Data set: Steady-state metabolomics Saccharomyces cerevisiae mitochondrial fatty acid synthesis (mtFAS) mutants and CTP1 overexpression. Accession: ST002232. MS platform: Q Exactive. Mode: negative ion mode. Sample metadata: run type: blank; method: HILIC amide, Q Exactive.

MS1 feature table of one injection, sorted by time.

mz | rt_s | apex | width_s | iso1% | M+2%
185.047 | 86 | 4.6e6 | 4 | - | -
102.010 | 86 | 4.0e6 | 1 | - | -
133.016 | 86 | 4.0e6 | 2 | - | -
158.055 | 86 | 4.0e6 | 4 | 18 | -
167.036 | 86 | 3.9e6 | 1 | - | -
114.010 | 86 | 3.4e6 | 5 | - | -
198.042 | 86 | 3.3e6 | 1 | - | -
103.018 | 86 | 3.3e6 | 2 | - | -
168.032 | 86 | 3.1e6 | 2 | - | -
171.031 | 86 | 3.0e6 | 1 | - | -
156.032 | 86 | 3.0e6 | 1 | - | -
186.042 | 86 | 2.9e6 | 3 | - | -
129.034 | 86 | 2.8e6 | 2 | - | -
194.047 | 86 | 2.4e6 | 3 | - | -
180.032 | 86 | 2.2e6 | 4 | - | -
209.058 | 86 | 2.1e6 | 3 | - | -
175.026 | 86 | 1.9e6 | 6 | - | -
169.016 | 86 | 1.5e6 | 3 | - | -
106.018 | 86 | 1.4e6 | 5 | - | -
162.042 | 86 | 1.2e6 | 6 | - | -
227.069 | 86 | 3.3e6 | 4 | - | -
236.069 | 86 | 1.7e6 | 6 | - | -
257.079 | 86 | 1.6e6 | 5 | - | -
253.103 | 86 | 1.4e6 | 8 | - | -
225.053 | 86 | 1.4e6 | 6 | - | -
331.142 | 86 | 1.3e6 | 5 | - | -
207.068 | 86 | 1.1e6 | 4 | - | -
199.074 | 87 | 6.0e6 | 4 | - | -
134.073 | 87 | 5.3e6 | 14 | - | -
138.067 | 87 | 5.2e6 | 6 | - | -
133.060 | 87 | 3.5e6 | 4 | - | -
191.094 | 87 | 3.4e6 | 4 | - | -
250.084 | 87 | 3.3e6 | 4 | - | -
149.083 | 87 | 2.6e6 | 5 | - | -
94.041 | 87 | 2.4e6 | 6 | - | -
262.084 | 87 | 2.3e6 | 4 | - | -
166.062 | 87 | 2.3e6 | 4 | - | -
226.093 | 87 | 2.2e6 | 4 | - | -
224.058 | 87 | 1.9e6 | 4 | - | -
215.057 | 87 | 1.8e6 | 4 | - | -
173.058 | 87 | 1.8e6 | 1 | - | -
168.057 | 87 | 1.6e6 | 11 | - | -
318.121 | 87 | 1.4e6 | 4 | - | -
265.096 | 87 | 1.4e6 | 4 | - | -
244.120 | 87 | 1.3e6 | 8 | - | -
224.077 | 87 | 1.2e6 | 3 | - | -
264.100 | 88 | 6.2e6 | 2 | - | -
227.105 | 88 | 6.2e6 | 4 | - | -
216.089 | 88 | 6.1e6 | 4 | 14 | -
135.068 | 88 | 5.6e6 | 5 | - | -
160.063 | 88 | 5.4e6 | 4 | - | -
243.100 | 88 | 5.1e6 | 4 | - | -
222.078 | 88 | 5.0e6 | 4 | - | -
201.089 | 88 | 4.9e6 | 4 | - | -
278.116 | 88 | 4.4e6 | 4 | - | -
249.089 | 88 | 4.4e6 | 4 | - | -
255.100 | 88 | 4.4e6 | 4 | - | -
229.084 | 88 | 4.2e6 | 4 | - | -
148.063 | 88 | 4.1e6 | 4 | - | -
204.089 | 88 | 3.9e6 | 7 | - | -
214.110 | 88 | 3.7e6 | 4 | - | -
230.105 | 88 | 3.7e6 | 4 | - | -
279.111 | 88 | 3.5e6 | 3 | - | -
240.100 | 88 | 3.5e6 | 4 | - | -
240.089 | 88 | 3.4e6 | 4 | - | -
291.111 | 88 | 3.4e6 | 2 | - | -
165.078 | 88 | 3.3e6 | 4 | - | -
174.042 | 88 | 3.2e6 | 4 | - | -
282.111 | 88 | 3.1e6 | 4 | - | -
215.094 | 88 | 3.0e6 | 4 | - | -
178.062 | 88 | 2.9e6 | 10 | - | -
254.116 | 88 | 2.9e6 | 4 | - | -
268.095 | 88 | 2.8e6 | 3 | - | -
176.094 | 88 | 2.8e6 | 4 | - | -
239.069 | 88 | 2.8e6 | 4 | - | -
175.099 | 88 | 2.8e6 | 3 | - | -
332.137 | 88 | 2.7e6 | 3 | - | -
187.082 | 88 | 2.7e6 | 4 | - | -
218.105 | 88 | 2.7e6 | 4 | - | -
151.063 | 88 | 2.6e6 | 4 | - | -
280.131 | 88 | 2.5e6 | 8 | - | -
293.127 | 88 | 2.5e6 | 4 | - | -
226.085 | 88 | 2.3e6 | 4 | - | -
199.099 | 88 | 2.3e6 | 8 | - | -
186.067 | 88 | 2.3e6 | 4 | - | -
215.069 | 88 | 2.2e6 | 4 | - | -
265.120 | 88 | 2.2e6 | 4 | - | -
269.115 | 88 | 2.2e6 | 4 | - | -
93.046 | 88 | 2.2e6 | 10 | - | -
317.127 | 88 | 2.1e6 | 4 | - | -
280.095 | 88 | 2.1e6 | 4 | - | -
197.047 | 88 | 2.1e6 | 4 | - | -
303.111 | 88 | 2.1e6 | 4 | - | -
254.105 | 88 | 2.1e6 | 1 | - | -
185.058 | 88 | 2.1e6 | 3 | - | -
296.126 | 88 | 2.1e6 | 1 | - | -
270.111 | 88 | 1.9e6 | 4 | - | -
217.073 | 88 | 1.9e6 | 4 | - | -
151.051 | 88 | 1.8e6 | 4 | - | -
137.047 | 88 | 1.8e6 | 14 | - | -
